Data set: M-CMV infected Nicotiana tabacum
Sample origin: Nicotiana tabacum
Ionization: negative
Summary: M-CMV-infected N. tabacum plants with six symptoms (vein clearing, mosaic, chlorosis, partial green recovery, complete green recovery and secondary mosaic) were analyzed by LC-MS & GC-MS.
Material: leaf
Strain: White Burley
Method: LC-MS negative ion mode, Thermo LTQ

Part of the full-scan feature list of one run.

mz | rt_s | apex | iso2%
202.0 | 65 | 1.2e3 | -
206.1 | 65 | 6.2e2 | -
303.1 | 65 | 6.1e2 | -
228.1 | 66 | 6.5e2 | -
297.2 | 66 | 1.3e3 | -
373.2 | 66 | 1.1e3 | -
279.2 | 67 | 1.6e3 | -
247.0 | 67 | 1.1e3 | -
222.1 | 68 | 1.9e3 | -
278.5 | 69 | 9.1e2 | -
405.1 | 70 | 3.6e3 | 7
267.1 | 70 | 1.7e3 | -
313.0 | 70 | 1.6e3 | -
188.1 | 70 | 1.5e3 | -
404.2 | 70 | 1.2e3 | -
303.1 | 70 | 8.7e2 | -
216.2 | 70 | 7.0e2 | -
346.1 | 70 | 6.2e2 | -
359.1 | 70 | 5.4e2 | -
281.0 | 71 | 2.2e3 | -
278.9 | 71 | 1.6e3 | -
294.9 | 71 | 1.5e3 | -
302.0 | 71 | 1.3e3 | -
372.1 | 71 | 1.1e3 | -
257.9 | 71 | 9.1e2 | -
467.3 | 71 | 7.7e2 | -
259.1 | 71 | 6.0e2 | -
445.3 | 71 | 5.3e2 | -
296.1 | 71 | 5.2e2 | -
364.1 | 71 | 5.0e2 | -
180.0 | 71 | 4.6e3 | -
358.2 | 71 | 1.3e3 | -
225.9 | 73 | 2.6e3 | -
228.0 | 73 | 7.7e2 | -
285.9 | 73 | 6.3e2 | -
82.5 | 73 | 6.2e2 | -
150.1 | 73 | 2.8e3 | -
242.1 | 75 | 3.8e3 | -
222.0 | 76 | 2.2e3 | -
139.0 | 76 | 1.3e3 | -
173.1 | 76 | 1.6e3 | -
459.0 | 76 | 1.2e3 | -
217.1 | 77 | 2.4e3 | -
319.3 | 77 | 6.5e2 | -
503.0 | 77 | 6.5e2 | -
343.1 | 77 | 4.9e2 | -
208.1 | 78 | 2.6e3 | -
300.2 | 79 | 1.1e3 | -
301.1 | 79 | 5.5e2 | -
361.1 | 79 | 1.7e3 | 23
142.1 | 79 | 1.6e3 | -
285.2 | 79 | 1.2e3 | -
341.2 | 79 | 8.7e2 | -
353.2 | 79 | 7.4e2 | 20
500.2 | 80 | 2.8e3 | -
611.2 | 80 | 7.0e2 | -
311.1 | 80 | 1.2e3 | -
234.2 | 81 | 2.0e3 | -
405.2 | 81 | 8.9e2 | -
289.0 | 82 | 4.6e3 | 25
137.0 | 82 | 3.8e3 | -
342.7 | 82 | 2.4e3 | -
222.2 | 82 | 1.7e3 | -
327.0 | 82 | 1.1e3 | -
293.1 | 82 | 7.6e2 | -
509.3 | 82 | 7.5e2 | -
433.2 | 82 | 6.0e2 | -
287.0 | 82 | 5.0e2 | -
399.2 | 82 | 1.6e3 | -
190.2 | 82 | 1.2e3 | -
400.3 | 82 | 7.2e2 | -
522.4 | 82 | 6.8e2 | -
415.2 | 82 | 6.3e2 | -
267.2 | 83 | 1.6e3 | -
328.1 | 83 | 9.5e2 | -
439.2 | 83 | 5.1e2 | -
367.2 | 83 | 4.9e2 | -
344.1 | 83 | 4.5e3 | -
192.9 | 83 | 3.2e3 | -
249.1 | 83 | 3.0e3 | -
205.0 | 83 | 2.6e3 | -
251.0 | 83 | 1.6e3 | -
236.1 | 83 | 1.2e3 | -
195.0 | 83 | 1.2e3 | -
305.1 | 83 | 1.1e3 | -
309.2 | 83 | 1.1e3 | -
423.3 | 83 | 1.1e3 | -
221.1 | 83 | 1.1e3 | -
419.2 | 83 | 1.0e3 | -
294.3 | 83 | 8.7e2 | -
320.2 | 83 | 8.2e2 | -
317.1 | 83 | 7.9e2 | -
381.2 | 83 | 7.9e2 | -
321.2 | 83 | 7.2e2 | -
265.1 | 83 | 6.4e2 | -
366.2 | 83 | 5.9e2 | -
497.3 | 83 | 5.9e2 | -
273.1 | 83 | 5.5e2 | -
295.1 | 83 | 5.0e2 | -
254.2 | 84 | 2.6e3 | -
192.1 | 84 | 2.3e3 | -
220.1 | 84 | 1.0e3 | -
319.2 | 84 | 9.8e2 | -
301.1 | 84 | 7.5e2 | -
324.2 | 84 | 7.3e2 | -
248.0 | 84 | 6.7e2 | -
365.2 | 84 | 5.7e2 | -
366.9 | 84 | 5.7e2 | -
96.3 | 84 | 1.3e3 | -
293.1 | 85 | 1.3e3 | -
323.2 | 85 | 1.2e3 | -
727.3 | 85 | 7.8e2 | 26
300.1 | 85 | 6.4e2 | -
281.1 | 85 | 4.3e3 | -
437.0 | 85 | 1.4e3 | -
355.1 | 85 | 1.1e3 | -
317.8 | 85 | 6.2e2 | -
302.1 | 85 | 5.6e2 | -
280.4 | 86 | 9.5e2 | -
336.4 | 86 | 8.0e2 | -
421.2 | 86 | 2.8e3 | -
210.1 | 86 | 1.5e3 | -
382.3 | 86 | 8.5e2 | -
386.0 | 87 | 1.9e3 | -
384.1 | 87 | 8.0e2 | -
140.1 | 87 | 7.8e2 | -
459.9 | 87 | 1.8e3 | -
271.2 | 87 | 9.0e2 | -
665.1 | 87 | 8.9e2 | -
445.4 | 87 | 7.0e2 | -
327.0 | 87 | 5.7e2 | -
216.1 | 88 | 2.7e3 | -
281.1 | 88 | 2.5e3 | -
277.2 | 88 | 9.0e2 | -
352.8 | 89 | 4.7e3 | 5
267.0 | 89 | 1.8e3 | -
206.3 | 89 | 9.5e2 | -
513.3 | 89 | 5.4e2 | -
278.4 | 89 | 7.6e2 | -
388.9 | 89 | 5.1e2 | -
718.7 | 89 | 5.0e2 | -
500.2 | 90 | 8.2e2 | -
280.1 | 90 | 6.3e2 | -
242.1 | 90 | 6.3e2 | -
293.1 | 90 | 2.3e3 | -
245.1 | 90 | 1.5e3 | -
335.1 | 90 | 8.8e2 | -
515.2 | 91 | 1.7e3 | -
239.0 | 91 | 1.2e3 | -
257.1 | 91 | 9.8e2 | -
236.7 | 91 | 2.2e3 | -
228.1 | 91 | 1.2e3 | -
501.2 | 92 | 1.9e3 | -
267.1 | 92 | 1.8e3 | -
367.2 | 92 | 1.1e3 | -
309.0 | 92 | 8.3e2 | -
330.0 | 92 | 5.7e2 | -
236.1 | 93 | 7.6e2 | -
270.2 | 93 | 5.3e2 | -
727.2 | 93 | 1.9e3 | -
343.1 | 93 | 1.3e3 | -
359.1 | 93 | 1.3e3 | -
382.2 | 93 | 9.7e2 | -
360.4 | 93 | 5.6e2 | -
251.0 | 94 | 2.4e3 | -
419.1 | 94 | 2.4e3 | -
285.1 | 94 | 7.7e2 | -
418.2 | 94 | 6.1e2 | -
363.2 | 94 | 6.0e2 | -
300.9 | 94 | 5.8e2 | -
430.9 | 94 | 1.2e3 | -
220.1 | 94 | 1.1e3 | -
387.1 | 94 | 8.1e2 | -
468.9 | 94 | 5.8e2 | -
827.2 | 95 | 7.4e2 | -
358.2 | 95 | 6.7e2 | -
384.5 | 95 | 6.3e2 | -
339.9 | 95 | 5.8e2 | -
207.0 | 95 | 3.1e3 | -
454.1 | 95 | 1.3e3 | -
971.5 | 95 | 1.1e3 | -
222.1 | 95 | 1.1e3 | -
170.0 | 96 | 3.5e3 | -
353.1 | 96 | 2.9e3 | -
355.1 | 96 | 2.8e3 | -
204.0 | 96 | 1.5e3 | -
268.2 | 96 | 8.0e2 | -
234.1 | 96 | 5.6e2 | -
417.1 | 96 | 5.5e2 | -
175.1 | 96 | 2.4e3 | -
217.0 | 96 | 1.8e3 | -
176.2 | 96 | 9.7e2 | -
437.2 | 96 | 9.4e2 | 29
363.1 | 96 | 8.7e2 | -
333.0 | 96 | 6.4e2 | -
427.7 | 96 | 5.9e2 | -
372.9 | 97 | 2.3e3 | -
421.1 | 97 | 1.6e3 | -
377.1 | 97 | 1.5e3 | -
335.0 | 97 | 1.4e3 | -
